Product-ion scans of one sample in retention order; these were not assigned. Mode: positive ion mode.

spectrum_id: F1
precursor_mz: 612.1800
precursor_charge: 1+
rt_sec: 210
221.0511 / 4%, 267.1043 / 3%, 269.0756 / 2%, 281.1158 / 4%, 283.1375 / 4%
355.1126 / 62%, 356.0915 / 38%, 357.1005 / 100%, 371.1680 / 3%, 373.2279 / 4%
417.1443 / 2%, 579.2924 / 10%, 594.2432 / 2%, 595.2292 / 7%
END

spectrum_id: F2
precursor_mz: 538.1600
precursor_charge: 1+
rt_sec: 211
149.0443 / 73%, 151.0409 / 21%, 167.0549 / 26%, 281.0500 / 45%, 282.0508 / 22%
283.0474 / 48%, 299.0607 / 80%, 300.0610 / 40%, 301.0577 / 100%, 344.9750 / 10%
346.9734 / 25%, 361.0251 / 18%, 416.0351 / 11%, 417.0332 / 72%
END

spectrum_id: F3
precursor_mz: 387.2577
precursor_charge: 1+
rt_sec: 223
123.0415 / 11%, 137.0567 / 5%, 138.0638 / 4%, 171.1486 / 100%, 179.1042 / 4%
181.0829 / 21%, 183.0621 / 39%, 187.1436 / 5%, 195.0983 / 31%, 197.0783 / 6%
253.1411 / 3%, 255.1193 / 59%, 313.1618 / 13%, 387.2601 / 4%
END

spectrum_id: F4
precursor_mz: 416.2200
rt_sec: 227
123.0809 / 6%, 159.1428 / 2%, 202.1070 / 62%, 202.7804 / 5%, 216.1564 / 100%
241.1646 / 3%, 242.2170 / 2%, 255.1834 / 2%, 284.2381 / 6%, 298.2720 / 6%
327.2509 / 2%, 398.3297 / 3%, 399.2843 / 18%, 407.2639 / 4%
END

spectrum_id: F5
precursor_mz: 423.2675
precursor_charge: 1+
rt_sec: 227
106.0297 / 30%, 106.8877 / 35%, 133.0856 / 98%, 157.9718 / 36%, 201.2436 / 31%
223.1036 / 100%, 353.2815 / 31%, 400.9889 / 34%, 416.2247 / 37%
END

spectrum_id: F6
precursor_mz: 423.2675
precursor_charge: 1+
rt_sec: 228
223.1481 / 7%, 303.3104 / 3%, 319.1930 / 4%, 335.0934 / 3%, 349.2910 / 5%
363.2720 / 10%, 365.3325 / 11%, 379.2595 / 3%, 387.2962 / 3%, 391.2994 / 9%
405.3214 / 37%, 406.2934 / 13%, 414.8940 / 100%, 415.7156 / 4%
END

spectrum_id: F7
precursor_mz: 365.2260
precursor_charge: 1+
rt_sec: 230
227.0837 / 11%, 277.1723 / 16%, 289.2350 / 8%, 291.3471 / 18%, 298.9254 / 9%
301.2192 / 13%, 305.1917 / 30%, 307.1498 / 21%, 319.1762 / 12%, 329.3821 / 13%
333.3079 / 13%, 347.2349 / 100%, 348.2783 / 28%, 356.3774 / 19%
END

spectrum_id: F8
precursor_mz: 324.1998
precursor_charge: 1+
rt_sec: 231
140.0814 / 13%, 169.2170 / 16%, 210.1898 / 13%, 240.1055 / 16%, 263.2855 / 15%
265.1532 / 13%, 266.1789 / 27%, 267.1747 / 16%, 280.2169 / 24%, 289.1645 / 27%
292.2423 / 24%, 293.2551 / 20%, 306.2056 / 100%, 307.1842 / 47%
END

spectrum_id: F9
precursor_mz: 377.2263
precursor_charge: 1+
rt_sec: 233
106.8899 / 18%, 121.9188 / 21%, 123.0415 / 22%, 139.0721 / 25%, 151.0730 / 21%
153.0880 / 47%, 165.0882 / 100%, 177.8006 / 17%, 181.0828 / 60%, 195.0982 / 25%
197.1140 / 43%, 243.0865 / 49%, 293.1836 / 23%, 303.1852 / 24%
END

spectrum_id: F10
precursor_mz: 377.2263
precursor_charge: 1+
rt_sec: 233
211.1420 / 14%, 236.9607 / 10%, 247.1603 / 11%, 257.2845 / 23%, 265.2820 / 9%
303.2244 / 12%, 317.1744 / 9%, 319.3474 / 15%, 342.2997 / 17%, 345.3086 / 36%
347.2210 / 15%, 359.2122 / 83%, 360.3003 / 46%, 368.8004 / 100%
END

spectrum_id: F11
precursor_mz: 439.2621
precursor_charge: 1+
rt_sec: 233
151.0720 / 30%, 163.0714 / 13%, 165.0875 / 9%, 183.0980 / 20%, 195.0981 / 100%
209.0784 / 13%, 223.1067 / 10%, 227.1237 / 20%, 239.1021 / 9%, 239.1229 / 13%
260.9112 / 8%, 307.1494 / 8%, 343.1468 / 13%, 345.1622 / 10%
END

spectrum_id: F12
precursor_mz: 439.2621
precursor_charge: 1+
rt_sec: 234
239.0984 / 10%, 251.2437 / 6%, 307.1754 / 6%, 309.2364 / 6%, 351.3851 / 6%
363.3138 / 12%, 365.2089 / 8%, 375.1637 / 100%, 379.1646 / 11%, 381.1865 / 15%
407.1909 / 39%, 409.2046 / 56%, 421.3078 / 27%, 422.3485 / 10%
END

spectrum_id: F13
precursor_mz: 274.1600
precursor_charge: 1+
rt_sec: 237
101.0593 / 19%, 109.0643 / 13%, 111.0438 / 21%, 111.0801 / 34%, 113.0594 / 53%
165.1265 / 9%, 169.1215 / 17%, 175.1109 / 9%, 193.1214 / 79%, 203.1061 / 10%
211.1319 / 61%, 221.1164 / 60%, 239.1268 / 100%, 257.1371 / 24%
END

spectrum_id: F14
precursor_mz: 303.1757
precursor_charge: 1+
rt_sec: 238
99.0448 / 7%, 106.8912 / 8%, 123.0422 / 10%, 123.1166 / 11%, 138.9329 / 6%
139.0735 / 6%, 141.1376 / 7%, 155.0666 / 12%, 158.9008 / 6%, 163.0720 / 17%
197.0757 / 7%, 231.1306 / 11%, 247.1720 / 8%, 303.1758 / 100%
END

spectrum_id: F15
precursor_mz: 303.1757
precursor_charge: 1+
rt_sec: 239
139.0590 / 8%, 172.2065 / 9%, 191.0222 / 7%, 217.2080 / 5%, 229.1761 / 8%
233.1360 / 4%, 239.1361 / 4%, 243.1596 / 9%, 255.2391 / 6%, 267.1577 / 5%
268.1570 / 8%, 271.1445 / 100%, 285.2322 / 33%, 286.2107 / 25%
END

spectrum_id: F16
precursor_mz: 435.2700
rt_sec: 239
98.9839 / 100%, 100.9854 / 3%, 103.0381 / 5%, 137.0579 / 5%, 197.0786 / 5%
208.9530 / 10%, 210.9490 / 34%, 212.9463 / 10%, 248.3016 / 4%, 255.1119 / 4%
261.1687 / 3%, 322.9146 / 7%, 329.1525 / 7%, 373.2911 / 5%
END

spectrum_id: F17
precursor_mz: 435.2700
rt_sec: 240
187.1308 / 41%, 315.3213 / 15%, 320.9378 / 36%, 323.0640 / 81%, 325.0244 / 38%
329.3395 / 24%, 361.2587 / 19%, 375.3688 / 45%, 377.2558 / 23%, 399.3629 / 16%
403.3128 / 21%, 417.3180 / 100%, 418.3089 / 40%, 426.7151 / 42%
END

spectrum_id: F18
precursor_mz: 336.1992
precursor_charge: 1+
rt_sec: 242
101.0953 / 14%, 115.0675 / 17%, 122.9854 / 33%, 201.1057 / 12%, 243.2606 / 11%
251.2088 / 21%, 261.2352 / 19%, 279.2343 / 11%, 291.0755 / 30%, 300.1264 / 13%
301.2330 / 37%, 304.2333 / 12%, 318.2571 / 69%, 319.1764 / 100%
END

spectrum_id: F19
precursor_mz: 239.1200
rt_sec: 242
163.0723 / 100%, 177.0878 / 7%, 181.0852 / 2%, 206.1019 / 2%, 207.0737 / 4%
207.0985 / 1%, 209.1138 / 8%, 221.1164 / 1%
END

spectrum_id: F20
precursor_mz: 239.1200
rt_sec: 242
123.0443 / 1%, 133.0480 / 2%, 163.0859 / 100%, 177.1593 / 2%, 179.2010 / 2%
181.0957 / 3%, 193.1689 / 3%, 203.2073 / 2%, 207.1543 / 4%, 209.1318 / 24%
221.1898 / 17%, 222.2230 / 3%
END

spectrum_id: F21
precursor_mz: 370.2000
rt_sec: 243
117.0911 / 2%, 131.0699 / 3%, 133.0493 / 15%, 133.0856 / 100%, 143.1176 / 3%
175.0959 / 3%, 177.0755 / 9%, 177.1116 / 42%, 221.1013 / 17%, 221.1376 / 5%
265.1274 / 11%, 265.1635 / 8%, 309.1519 / 2%, 353.1798 / 33%
END

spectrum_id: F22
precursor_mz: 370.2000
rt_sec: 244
89.0428 / 4%, 132.9978 / 7%, 177.0577 / 16%, 221.0505 / 6%, 265.1072 / 25%
309.2426 / 2%, 338.1865 / 2%, 353.2127 / 100%, 353.8630 / 3%
END

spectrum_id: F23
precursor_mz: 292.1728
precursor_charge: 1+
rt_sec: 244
97.0649 / 8%, 101.0591 / 13%, 109.0647 / 20%, 115.0744 / 12%, 123.0801 / 8%
127.0744 / 22%, 131.0697 / 100%, 146.1171 / 8%, 169.0853 / 16%, 177.0906 / 7%
209.1271 / 10%, 210.1485 / 6%, 274.1422 / 9%, 274.1776 / 14%
END

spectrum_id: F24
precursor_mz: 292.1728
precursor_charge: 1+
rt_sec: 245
101.0728 / 4%, 127.0626 / 2%, 131.0478 / 45%, 145.1101 / 8%, 169.0672 / 18%
187.1490 / 2%, 204.1129 / 2%, 229.2230 / 2%, 234.1972 / 2%, 246.2451 / 3%
247.2516 / 2%, 257.2069 / 6%, 274.2864 / 19%, 275.1828 / 100%
END

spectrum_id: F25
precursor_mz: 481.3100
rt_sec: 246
123.1102 / 5%, 157.0837 / 9%, 215.0547 / 5%, 367.3104 / 8%, 369.3260 / 26%
387.2957 / 28%, 405.2603 / 36%, 407.3176 / 6%, 421.1730 / 9%, 423.3425 / 17%
449.3271 / 6%, 463.3239 / 33%, 464.3862 / 11%, 472.9076 / 100%
END

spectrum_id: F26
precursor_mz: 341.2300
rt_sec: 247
163.0720 / 1%, 165.0877 / 15%, 183.0622 / 2%, 195.0981 / 100%, 209.0775 / 5%
239.1243 / 6%, 241.1397 / 3%, 247.1653 / 2%, 267.1193 / 4%, 271.1505 / 37%
277.1761 / 9%, 289.1606 / 1%, 309.2020 / 7%, 341.2273 / 39%
END

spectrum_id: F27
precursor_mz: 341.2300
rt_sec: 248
193.0710 / 3%, 195.0360 / 31%, 209.0321 / 6%, 239.2218 / 2%, 241.1385 / 1%
247.1316 / 1%, 253.1414 / 2%, 267.1039 / 5%, 271.0957 / 100%, 271.7077 / 4%
277.1737 / 10%, 281.2366 / 2%, 309.1957 / 7%, 323.1505 / 5%
END

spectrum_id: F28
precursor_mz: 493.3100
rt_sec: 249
187.1024 / 100%, 271.2007 / 7%, 287.1197 / 7%, 307.2144 / 6%, 417.2608 / 8%
419.3138 / 9%, 433.2762 / 7%, 435.2635 / 18%, 461.3755 / 26%, 463.4594 / 7%
475.4203 / 35%, 476.3567 / 14%, 482.1067 / 13%, 484.7725 / 9%
END

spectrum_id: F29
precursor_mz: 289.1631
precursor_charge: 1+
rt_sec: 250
113.0596 / 19%, 118.0088 / 16%, 121.9823 / 15%, 134.0441 / 16%, 140.1434 / 20%
156.1365 / 19%, 160.0960 / 22%, 171.1119 / 100%, 199.8571 / 18%, 213.0058 / 20%
239.0405 / 18%, 243.1400 / 21%, 271.1296 / 25%, 271.1677 / 28%
END

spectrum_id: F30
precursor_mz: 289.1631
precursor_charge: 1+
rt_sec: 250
124.1547 / 9%, 171.0864 / 13%, 215.2057 / 13%, 225.1728 / 12%, 229.0560 / 8%
243.2811 / 8%, 247.1922 / 14%, 253.2117 / 19%, 254.2160 / 10%, 257.1905 / 23%
259.1598 / 10%, 261.2701 / 10%, 271.1583 / 100%, 272.1676 / 76%
END

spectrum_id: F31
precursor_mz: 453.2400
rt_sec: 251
103.0387 / 3%, 151.0720 / 58%, 153.0877 / 6%, 163.0720 / 19%, 165.0876 / 19%
183.0981 / 13%, 195.0980 / 100%, 197.1136 / 5%, 207.0978 / 7%, 209.1140 / 2%
227.1241 / 35%, 239.1242 / 55%, 271.1501 / 11%, 315.1773 / 2%
END

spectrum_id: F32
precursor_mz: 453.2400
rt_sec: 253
151.0938 / 5%, 165.1488 / 4%, 195.0313 / 32%, 227.0798 / 38%, 239.0734 / 30%
241.0674 / 4%, 271.1323 / 74%, 315.1702 / 14%, 389.2241 / 12%, 393.2422 / 5%
395.3676 / 7%, 421.2404 / 100%, 435.2793 / 13%, 444.4385 / 41%
END

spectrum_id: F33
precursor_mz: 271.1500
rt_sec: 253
113.0593 / 1%, 139.0727 / 2%, 156.1380 / 1%, 163.0721 / 55%, 165.0876 / 26%
195.0981 / 100%, 197.0780 / 2%, 197.1141 / 2%, 241.1396 / 4%, 271.1493 / 21%
END

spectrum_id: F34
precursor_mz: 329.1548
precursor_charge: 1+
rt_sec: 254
123.0504 / 8%, 136.9883 / 27%, 139.1089 / 4%, 165.0370 / 4%, 180.9927 / 18%
182.9939 / 26%, 195.0563 / 18%, 197.0570 / 42%, 211.1291 / 6%, 239.0406 / 11%
253.0551 / 4%, 255.0985 / 100%, 269.1716 / 8%, 311.2017 / 8%
END

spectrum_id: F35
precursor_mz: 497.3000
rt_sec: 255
151.0723 / 29%, 163.0722 / 23%, 165.0878 / 8%, 195.0982 / 100%, 197.1141 / 3%
207.0982 / 4%, 209.1137 / 3%, 227.1244 / 13%, 239.1244 / 36%, 241.1398 / 5%
271.1506 / 27%, 283.1501 / 3%, 315.1764 / 3%, 433.2156 / 2%
END

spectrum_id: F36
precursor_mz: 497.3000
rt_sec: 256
191.1578 / 2%, 195.0962 / 10%, 227.1948 / 3%, 239.1783 / 7%, 271.1766 / 30%
285.2560 / 2%, 315.1880 / 14%, 421.3770 / 3%, 433.3384 / 8%, 439.4167 / 4%
465.3541 / 100%, 466.2342 / 2%, 479.4888 / 4%, 488.4605 / 8%
END

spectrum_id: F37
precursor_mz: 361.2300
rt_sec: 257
197.0935 / 33%, 211.0833 / 19%, 213.0466 / 45%, 229.1496 / 22%, 255.1245 / 39%
269.1696 / 27%, 271.2072 / 26%, 273.2722 / 21%, 287.1130 / 100%, 301.1643 / 18%
325.2852 / 19%, 329.2430 / 36%, 343.2807 / 85%, 344.1983 / 46%
END

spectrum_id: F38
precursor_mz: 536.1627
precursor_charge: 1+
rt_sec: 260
149.0444 / 50%, 167.0549 / 16%, 221.0834 / 10%, 223.0628 / 10%, 225.0424 / 3%
239.0938 / 7%, 281.0503 / 60%, 299.0609 / 100%, 326.9646 / 4%, 341.0168 / 8%
344.9752 / 21%, 359.0273 / 16%, 415.0352 / 46%, 503.1052 / 3%
END

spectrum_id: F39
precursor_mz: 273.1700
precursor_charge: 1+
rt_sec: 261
138.0897 / 5%, 140.0822 / 5%, 169.1575 / 4%, 183.1060 / 4%, 197.1198 / 10%
199.2159 / 10%, 211.2652 / 5%, 213.1154 / 10%, 227.1655 / 7%, 237.2271 / 7%
241.0167 / 4%, 245.2469 / 5%, 255.2315 / 46%, 256.1177 / 100%
END

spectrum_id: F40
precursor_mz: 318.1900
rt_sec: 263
97.1297 / 7%, 99.0271 / 7%, 113.1163 / 7%, 156.9774 / 24%, 169.0920 / 11%
183.1410 / 6%, 243.2411 / 6%, 255.1950 / 7%, 265.2354 / 8%, 274.1981 / 6%
283.2472 / 30%, 286.2614 / 9%, 300.2025 / 30%, 301.1371 / 100%
END

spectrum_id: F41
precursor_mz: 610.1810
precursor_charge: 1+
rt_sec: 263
149.0444 / 15%, 167.0548 / 5%, 221.0834 / 24%, 225.0418 / 3%, 239.0940 / 15%
266.9979 / 3%, 281.0503 / 11%, 285.0088 / 28%, 299.0608 / 22%, 344.9752 / 5%
355.0687 / 100%, 400.9832 / 10%, 415.0350 / 10%, 418.9938 / 7%
END

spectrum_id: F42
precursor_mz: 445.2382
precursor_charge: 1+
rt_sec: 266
137.0105 / 10%, 181.1140 / 30%, 183.0743 / 8%, 195.1190 / 68%, 237.1640 / 13%
239.2482 / 10%, 253.1607 / 65%, 255.2237 / 10%, 311.2242 / 36%, 313.2011 / 43%
371.2718 / 92%, 385.2979 / 10%, 427.3187 / 12%, 429.0962 / 100%
END

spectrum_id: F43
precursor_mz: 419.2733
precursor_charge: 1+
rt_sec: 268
127.0630 / 26%, 197.1018 / 40%, 211.1414 / 37%, 213.1060 / 27%, 269.2187 / 23%
271.1405 / 58%, 275.2515 / 43%, 287.2641 / 26%, 315.3471 / 26%, 345.2194 / 100%
387.2620 / 57%, 389.3394 / 26%, 401.3877 / 66%, 419.2687 / 35%
END

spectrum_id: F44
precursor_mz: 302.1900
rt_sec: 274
101.0658 / 9%, 123.1402 / 10%, 167.2184 / 6%, 179.2309 / 8%, 202.2450 / 25%
203.1871 / 7%, 225.1872 / 7%, 227.2250 / 11%, 239.1710 / 54%, 257.1188 / 23%
267.1054 / 46%, 270.1969 / 12%, 284.2686 / 32%, 285.2486 / 100%
END

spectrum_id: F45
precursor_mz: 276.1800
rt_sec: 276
113.0594 / 23%, 131.0697 / 100%, 139.0766 / 16%, 153.0908 / 17%, 171.1012 / 28%
189.9471 / 16%, 195.1273 / 22%, 213.1123 / 36%, 241.1050 / 27%, 241.1319 / 56%
241.2853 / 16%, 258.1446 / 28%, 259.1151 / 69%, 259.1379 / 25%
END

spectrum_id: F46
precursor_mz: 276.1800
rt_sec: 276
97.0886 / 1%, 127.0940 / 3%, 130.9845 / 3%, 171.0586 / 2%, 203.1846 / 1%
213.0992 / 3%, 217.1647 / 1%, 231.1439 / 1%, 241.0878 / 16%, 244.0958 / 2%
248.2370 / 2%, 258.2879 / 19%, 259.1340 / 100%, 259.9465 / 3%
END

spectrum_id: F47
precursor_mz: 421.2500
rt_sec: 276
93.0689 / 8%, 123.0798 / 16%, 126.1259 / 8%, 140.1435 / 11%, 171.0589 / 8%
176.8637 / 8%, 192.2209 / 9%, 228.2243 / 8%, 320.2520 / 8%, 347.1221 / 12%
361.1567 / 10%, 376.2580 / 100%, 391.9726 / 8%, 403.1308 / 8%
END

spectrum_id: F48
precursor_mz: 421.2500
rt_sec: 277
251.2437 / 22%, 295.2565 / 13%, 345.4019 / 23%, 347.1716 / 22%, 361.2625 / 27%
363.3504 / 35%, 376.3788 / 87%, 377.2892 / 19%, 385.3113 / 16%, 389.2594 / 36%
403.3507 / 100%, 404.2180 / 39%, 412.7195 / 53%, 413.3842 / 11%
END

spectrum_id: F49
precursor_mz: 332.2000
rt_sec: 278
169.1010 / 5%, 185.1322 / 6%, 209.1826 / 4%, 227.1441 / 7%, 253.2259 / 4%
255.2769 / 7%, 269.0831 / 16%, 272.0974 / 4%, 274.1896 / 4%, 287.2075 / 8%
297.1809 / 13%, 300.2841 / 5%, 314.2676 / 21%, 315.1475 / 100%
END

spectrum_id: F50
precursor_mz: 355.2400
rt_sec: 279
165.0877 / 29%, 193.0830 / 1%, 195.0981 / 100%, 209.1136 / 5%, 241.1398 / 48%
247.1660 / 3%, 265.1761 / 1%, 267.1190 / 1%, 277.1761 / 8%, 285.0094 / 2%
285.1660 / 16%, 309.2020 / 4%, 323.2171 / 2%, 355.2437 / 41%
END

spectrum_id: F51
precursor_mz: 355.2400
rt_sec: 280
165.1586 / 7%, 195.1153 / 54%, 209.0896 / 5%, 241.1543 / 100%, 241.7578 / 7%
267.1185 / 6%, 277.2139 / 18%, 281.1764 / 3%, 285.1810 / 85%, 286.0327 / 3%
295.1940 / 4%, 309.2373 / 5%, 323.2486 / 12%, 337.2677 / 13%
END

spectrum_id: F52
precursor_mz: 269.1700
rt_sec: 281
123.0307 / 5%, 140.1101 / 9%, 181.0631 / 8%, 195.1017 / 8%, 205.1342 / 10%
207.1230 / 5%, 209.0973 / 13%, 211.1133 / 5%, 212.1356 / 29%, 223.1365 / 15%
233.1339 / 30%, 237.1415 / 5%, 251.1354 / 100%, 252.1116 / 5%
END

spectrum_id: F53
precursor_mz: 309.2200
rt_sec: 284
59.0848 / 5%, 115.1015 / 5%, 117.0766 / 62%, 175.0815 / 100%, 193.1446 / 32%
221.0962 / 5%, 233.1684 / 44%, 249.2425 / 6%, 251.1429 / 32%, 273.2608 / 4%
277.2839 / 4%, 281.2178 / 3%, 291.2106 / 38%, 292.2662 / 4%
END

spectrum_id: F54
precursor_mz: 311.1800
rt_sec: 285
140.1798 / 11%, 153.1100 / 7%, 177.2089 / 8%, 221.1394 / 7%, 223.2533 / 12%
235.2104 / 7%, 237.1584 / 18%, 251.2006 / 20%, 253.1474 / 27%, 265.2426 / 11%
275.2008 / 12%, 279.2392 / 21%, 293.2080 / 100%, 294.3612 / 10%
END

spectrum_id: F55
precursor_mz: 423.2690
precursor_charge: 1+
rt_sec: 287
213.1832 / 6%, 215.1670 / 5%, 329.2545 / 9%, 347.1895 / 100%, 349.2611 / 5%
363.2198 / 12%, 364.4203 / 6%, 365.2778 / 59%, 377.3615 / 6%, 387.3031 / 7%
391.2190 / 12%, 405.2654 / 49%, 406.3750 / 10%, 414.7575 / 11%
END

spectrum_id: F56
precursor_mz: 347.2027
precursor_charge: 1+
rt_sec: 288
219.2083 / 20%, 243.2808 / 12%, 270.3214 / 15%, 273.2584 / 12%, 287.2554 / 21%
289.2946 / 15%, 290.2627 / 10%, 301.2874 / 23%, 304.2471 / 13%, 312.2477 / 11%
315.2288 / 88%, 329.2244 / 100%, 330.2638 / 55%, 338.8471 / 15%
END

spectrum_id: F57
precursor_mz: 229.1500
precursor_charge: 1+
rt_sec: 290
70.0916 / 11%, 96.0876 / 87%, 102.0606 / 4%, 155.2003 / 8%, 156.1006 / 89%
169.1431 / 100%, 171.1207 / 6%, 183.1370 / 34%, 187.1621 / 4%, 193.1936 / 13%
197.1982 / 5%, 201.2426 / 4%, 211.1203 / 53%, 212.1228 / 8%
END

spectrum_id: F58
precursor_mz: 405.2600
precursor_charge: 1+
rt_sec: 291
123.1392 / 11%, 183.1823 / 7%, 273.2358 / 10%, 292.3300 / 14%, 317.2872 / 7%
329.2833 / 10%, 331.2502 / 14%, 342.2863 / 9%, 345.3096 / 12%, 347.3435 / 26%
369.3971 / 12%, 373.3319 / 20%, 387.2752 / 100%, 388.2943 / 35%
END

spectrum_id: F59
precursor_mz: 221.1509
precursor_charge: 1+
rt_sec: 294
102.0774 / 7%, 123.0759 / 16%, 125.0686 / 8%, 149.1075 / 7%, 151.1034 / 20%
161.0921 / 41%, 163.1428 / 20%, 171.0919 / 10%, 175.1180 / 12%, 179.1158 / 31%
185.1434 / 7%, 193.1509 / 12%, 203.0736 / 100%, 204.0094 / 8%
END

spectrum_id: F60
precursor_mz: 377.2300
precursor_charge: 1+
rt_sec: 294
137.0955 / 39%, 140.1428 / 41%, 151.1088 / 31%, 167.0779 / 36%, 223.1228 / 37%
223.7953 / 29%, 277.9310 / 31%, 293.1839 / 58%, 302.1863 / 67%, 303.1862 / 42%
310.7320 / 31%, 320.2686 / 100%, 356.7416 / 34%, 358.2426 / 37%
END

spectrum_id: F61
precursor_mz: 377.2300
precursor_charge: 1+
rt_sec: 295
209.0886 / 15%, 249.3161 / 9%, 293.2199 / 11%, 317.2362 / 20%, 319.2268 / 17%
320.2339 / 16%, 331.2507 / 12%, 341.3657 / 15%, 342.2412 / 12%, 345.2290 / 37%
358.1773 / 19%, 359.3093 / 100%, 360.2882 / 42%, 368.9116 / 10%
END

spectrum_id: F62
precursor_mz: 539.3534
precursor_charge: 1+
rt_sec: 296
123.0127 / 10%, 156.9795 / 8%, 181.1023 / 18%, 215.0600 / 51%, 282.2202 / 6%
409.2112 / 14%, 411.3399 / 6%, 427.2621 / 9%, 445.2646 / 51%, 463.3217 / 87%
481.3075 / 31%, 506.1662 / 33%, 521.3360 / 24%, 522.1918 / 100%
END

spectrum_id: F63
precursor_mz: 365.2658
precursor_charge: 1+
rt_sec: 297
113.0955 / 8%, 179.1338 / 8%, 265.2549 / 7%, 277.2522 / 11%, 289.2055 / 9%
291.1655 / 14%, 305.1666 / 14%, 307.2623 / 24%, 319.2897 / 8%, 329.2040 / 13%
330.3442 / 7%, 333.0602 / 19%, 347.1862 / 100%, 348.1895 / 30%
END

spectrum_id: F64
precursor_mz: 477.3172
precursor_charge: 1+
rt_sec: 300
213.1626 / 21%, 255.2098 / 36%, 269.2794 / 28%, 271.2379 / 37%, 329.2529 / 38%
345.2849 / 32%, 383.3777 / 40%, 401.4144 / 40%, 403.2774 / 50%, 417.2614 / 27%
419.2745 / 41%, 445.2687 / 45%, 459.3398 / 100%, 460.2942 / 77%
END

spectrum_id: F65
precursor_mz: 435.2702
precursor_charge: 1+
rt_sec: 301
98.9839 / 100%, 139.0722 / 14%, 143.1174 / 80%, 151.0725 / 21%, 155.1177 / 9%
183.0988 / 20%, 195.0979 / 16%, 209.1498 / 17%, 210.9501 / 24%, 221.1504 / 57%
233.1499 / 44%, 281.1854 / 8%, 293.1828 / 28%, 376.2617 / 10%
END

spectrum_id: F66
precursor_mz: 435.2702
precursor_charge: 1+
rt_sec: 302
253.3116 / 23%, 265.2162 / 51%, 281.1923 / 31%, 293.3138 / 34%, 320.9626 / 25%
323.0521 / 43%, 361.2887 / 19%, 371.3575 / 16%, 375.3253 / 22%, 376.3414 / 16%
377.3260 / 32%, 403.2697 / 75%, 417.2638 / 100%, 418.3058 / 28%
END

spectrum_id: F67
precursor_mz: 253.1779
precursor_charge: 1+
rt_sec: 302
113.0596 / 5%, 123.0802 / 3%, 125.0958 / 2%, 137.0958 / 2%, 139.0724 / 3%
151.0724 / 100%, 171.0985 / 3%, 183.0984 / 73%, 193.1217 / 3%, 195.1008 / 7%
221.1503 / 6%, 235.1317 / 5%, 235.1680 / 4%, 253.1767 / 29%
END

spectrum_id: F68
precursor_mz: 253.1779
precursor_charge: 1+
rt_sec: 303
113.0562 / 3%, 123.0598 / 5%, 151.0994 / 9%, 175.1907 / 4%, 179.1426 / 3%
183.1018 / 100%, 189.1991 / 3%, 193.1870 / 7%, 195.1577 / 15%, 207.2036 / 8%
211.1727 / 5%, 217.2428 / 9%, 221.1853 / 23%, 235.1826 / 99%
END

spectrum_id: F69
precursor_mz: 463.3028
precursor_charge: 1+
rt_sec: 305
305.2016 / 11%, 327.2085 / 6%, 369.0945 / 14%, 387.3610 / 10%, 389.3268 / 7%
401.3084 / 6%, 403.2182 / 11%, 405.2285 / 43%, 427.3295 / 6%, 428.2800 / 8%
431.2989 / 35%, 433.4028 / 9%, 445.3029 / 47%, 446.1653 / 100%
END

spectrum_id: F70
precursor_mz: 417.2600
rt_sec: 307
211.0705 / 16%, 255.1778 / 27%, 269.1533 / 16%, 285.2275 / 21%, 329.1391 / 100%
343.2566 / 31%, 359.2288 / 16%, 382.2706 / 16%, 385.2168 / 30%, 398.4153 / 22%
399.2697 / 86%, 400.2592 / 36%, 408.7174 / 19%, 417.2582 / 28%
END

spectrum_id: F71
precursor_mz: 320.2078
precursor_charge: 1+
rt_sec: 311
97.1191 / 4%, 113.0538 / 5%, 123.0519 / 4%, 127.0903 / 7%, 139.0607 / 3%
185.1130 / 9%, 195.1354 / 6%, 227.1180 / 12%, 237.0970 / 4%, 245.0474 / 17%
285.2494 / 27%, 302.3305 / 28%, 303.1624 / 100%, 320.2107 / 88%
END

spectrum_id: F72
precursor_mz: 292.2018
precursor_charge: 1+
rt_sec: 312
112.9619 / 6%, 131.0777 / 15%, 192.2279 / 10%, 209.1460 / 44%, 218.1990 / 12%
221.2368 / 15%, 222.2590 / 7%, 232.2923 / 9%, 234.2552 / 12%, 257.2447 / 8%
260.2984 / 7%, 264.2155 / 8%, 274.2462 / 100%, 275.0991 / 45%
END

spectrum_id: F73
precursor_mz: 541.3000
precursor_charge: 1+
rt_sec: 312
151.0721 / 8%, 163.0721 / 66%, 165.0877 / 8%, 177.0877 / 4%, 195.0981 / 100%
207.0981 / 11%, 209.1136 / 6%, 239.1243 / 67%, 241.1397 / 5%, 271.1504 / 15%
283.1501 / 4%, 285.1658 / 2%, 315.1761 / 4%, 541.2945 / 4%
END

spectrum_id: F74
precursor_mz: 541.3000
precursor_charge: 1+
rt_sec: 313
163.1166 / 3%, 195.0870 / 5%, 239.1021 / 11%, 271.1585 / 12%, 283.1613 / 2%
315.1801 / 21%, 465.2950 / 2%, 477.3776 / 5%, 481.3147 / 2%, 508.2719 / 2%
509.3255 / 100%, 510.1066 / 3%, 523.2849 / 3%, 524.2092 / 3%
END

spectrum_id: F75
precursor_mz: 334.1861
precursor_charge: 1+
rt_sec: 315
97.0027 / 29%, 101.0381 / 30%, 109.0735 / 13%, 113.0356 / 20%, 115.0332 / 17%
149.0654 / 21%, 167.0407 / 18%, 169.0331 / 25%, 171.0570 / 23%, 251.2542 / 13%
289.2360 / 12%, 299.1072 / 21%, 316.1645 / 78%, 317.1178 / 100%
END

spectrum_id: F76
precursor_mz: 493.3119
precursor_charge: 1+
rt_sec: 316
250.2938 / 37%, 266.2011 / 41%, 287.2481 / 13%, 365.2816 / 16%, 399.2450 / 24%
405.2589 / 27%, 417.3459 / 26%, 419.2659 / 33%, 433.3677 / 26%, 435.4279 / 100%
461.3690 / 28%, 475.3936 / 88%, 476.2973 / 28%, 484.6577 / 14%
END

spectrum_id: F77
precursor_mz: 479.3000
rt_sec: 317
265.2190 / 11%, 367.4036 / 10%, 385.3327 / 17%, 391.3014 / 16%, 403.1502 / 42%
405.2309 / 12%, 419.3177 / 28%, 420.4267 / 13%, 421.3554 / 58%, 443.3469 / 11%
447.3640 / 34%, 460.4848 / 16%, 461.3721 / 100%, 462.3113 / 33%
END

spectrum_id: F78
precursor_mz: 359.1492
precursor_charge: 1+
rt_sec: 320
91.0409 / 17%, 97.0242 / 10%, 104.9851 / 4%, 109.1191 / 4%, 127.0010 / 27%
145.0470 / 19%, 219.0374 / 7%, 231.0690 / 9%, 249.0531 / 32%, 251.0956 / 100%
267.0876 / 53%, 270.2302 / 11%, 341.1789 / 48%, 342.2224 / 5%
END

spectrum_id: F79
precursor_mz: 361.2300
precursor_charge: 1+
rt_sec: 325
91.0541 / 100%, 92.0574 / 52%, 93.0607 / 12%, 99.0439 / 6%, 105.0335 / 10%
111.0437 / 5%, 113.0594 / 8%, 116.1068 / 5%, 123.0806 / 8%, 163.0730 / 7%
216.1211 / 9%, 271.2089 / 12%, 285.1227 / 19%, 329.1367 / 18%
END

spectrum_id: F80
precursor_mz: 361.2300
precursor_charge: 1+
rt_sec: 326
127.0722 / 10%, 251.2248 / 24%, 252.1816 / 15%, 253.1741 / 27%, 269.1417 / 21%
285.2091 / 15%, 287.2466 / 12%, 301.1339 / 18%, 303.2573 / 16%, 316.3055 / 11%
326.2782 / 26%, 329.1905 / 47%, 343.2736 / 100%, 344.3510 / 61%
END

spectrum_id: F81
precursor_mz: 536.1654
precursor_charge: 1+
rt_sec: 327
149.0445 / 47%, 167.0550 / 15%, 221.0837 / 10%, 223.0629 / 10%, 225.0424 / 4%
239.0942 / 6%, 281.0505 / 55%, 299.0611 / 100%, 309.2023 / 5%, 326.9644 / 4%
341.0168 / 7%, 344.9753 / 20%, 359.0277 / 15%, 415.0356 / 44%
END

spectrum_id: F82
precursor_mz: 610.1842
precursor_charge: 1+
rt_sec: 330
149.0445 / 16%, 167.0551 / 4%, 221.0837 / 25%, 239.0942 / 16%, 266.9981 / 3%
281.0506 / 12%, 285.0090 / 30%, 299.0610 / 23%, 344.9757 / 4%, 355.0691 / 100%
400.9836 / 10%, 415.0356 / 10%, 418.9944 / 8%, 489.0540 / 2%
END

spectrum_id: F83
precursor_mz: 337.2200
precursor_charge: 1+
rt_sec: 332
123.0716 / 4%, 193.1078 / 6%, 249.2271 / 4%, 261.3236 / 3%, 265.1610 / 6%
277.2289 / 6%, 279.1737 / 7%, 291.2482 / 4%, 292.2251 / 35%, 301.2627 / 6%
305.1756 / 22%, 309.2481 / 5%, 319.2215 / 47%, 320.2342 / 100%
END

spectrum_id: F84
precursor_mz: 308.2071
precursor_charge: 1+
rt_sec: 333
149.9841 / 4%, 164.1756 / 4%, 180.1884 / 4%, 233.1448 / 6%, 248.1712 / 7%
249.2051 / 5%, 250.2007 / 12%, 266.2278 / 4%, 272.2875 / 12%, 273.1519 / 6%
276.1942 / 9%, 280.2962 / 7%, 290.1378 / 100%, 291.1589 / 54%
END

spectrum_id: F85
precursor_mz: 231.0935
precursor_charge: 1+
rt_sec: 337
109.1284 / 6%, 161.0221 / 6%, 169.1205 / 7%, 171.1471 / 15%, 173.1759 / 14%
175.1542 / 28%, 185.1300 / 28%, 187.0536 / 12%, 189.1579 / 32%, 199.1786 / 21%
203.0844 / 52%, 212.0507 / 17%, 213.1171 / 100%, 214.2068 / 26%
END

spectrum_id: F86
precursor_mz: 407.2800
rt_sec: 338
88.0963 / 35%, 304.1969 / 53%, 305.2051 / 65%, 320.3086 / 20%, 333.2838 / 14%
334.2631 / 26%, 347.3315 / 39%, 349.2968 / 25%, 361.3397 / 10%, 371.4006 / 12%
372.3357 / 23%, 375.2003 / 37%, 389.2740 / 100%, 390.2475 / 63%
END

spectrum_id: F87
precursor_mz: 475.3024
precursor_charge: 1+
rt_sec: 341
269.2511 / 16%, 271.1806 / 18%, 285.1518 / 23%, 327.2604 / 15%, 387.3473 / 48%
401.3416 / 24%, 415.1053 / 32%, 417.3232 / 41%, 439.4378 / 20%, 440.3231 / 19%
443.2793 / 46%, 457.2139 / 100%, 458.3580 / 56%, 466.8351 / 16%
END

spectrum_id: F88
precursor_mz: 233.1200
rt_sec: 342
111.0439 / 9%, 135.0802 / 6%, 149.0594 / 22%, 151.0725 / 7%, 159.0801 / 4%
161.0956 / 4%, 175.1115 / 4%, 187.1113 / 100%, 191.1062 / 6%, 191.1428 / 5%
205.1218 / 20%, 215.1061 / 53%, 215.1432 / 5%, 233.1167 / 97%
END

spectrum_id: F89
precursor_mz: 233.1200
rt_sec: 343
111.1067 / 2%, 123.0571 / 2%, 149.0272 / 4%, 163.1807 / 2%, 173.2263 / 4%
175.1270 / 4%, 177.1124 / 1%, 187.1363 / 100%, 189.1227 / 5%, 191.1434 / 5%
201.1215 / 2%, 205.1539 / 13%, 215.1174 / 52%, 216.0811 / 5%
END

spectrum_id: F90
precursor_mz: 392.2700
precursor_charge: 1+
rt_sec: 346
97.0642 / 2%, 99.0436 / 2%, 113.0593 / 2%, 123.0796 / 2%, 149.0229 / 5%
289.2010 / 16%, 290.2046 / 11%, 292.2010 / 100%, 307.2116 / 36%, 308.2151 / 29%
334.2126 / 2%, 373.2584 / 11%, 374.2622 / 12%, 392.2722 / 18%
END

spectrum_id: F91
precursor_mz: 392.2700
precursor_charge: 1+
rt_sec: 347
113.0634 / 2%, 149.1676 / 2%, 280.2749 / 2%, 289.2742 / 8%, 290.2707 / 4%
292.2501 / 100%, 292.8573 / 7%, 307.2592 / 3%, 308.3133 / 2%, 329.2982 / 2%
357.2093 / 2%, 373.3430 / 19%, 374.3515 / 18%, 375.2711 / 5%
END

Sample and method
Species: Homo sapiens
Mass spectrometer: LTQ Orbitrap Velos
Material: primary lung fibroblasts
Method: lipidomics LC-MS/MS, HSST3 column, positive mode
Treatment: icMERS-CoV infection
Time: 36 h
Dataset: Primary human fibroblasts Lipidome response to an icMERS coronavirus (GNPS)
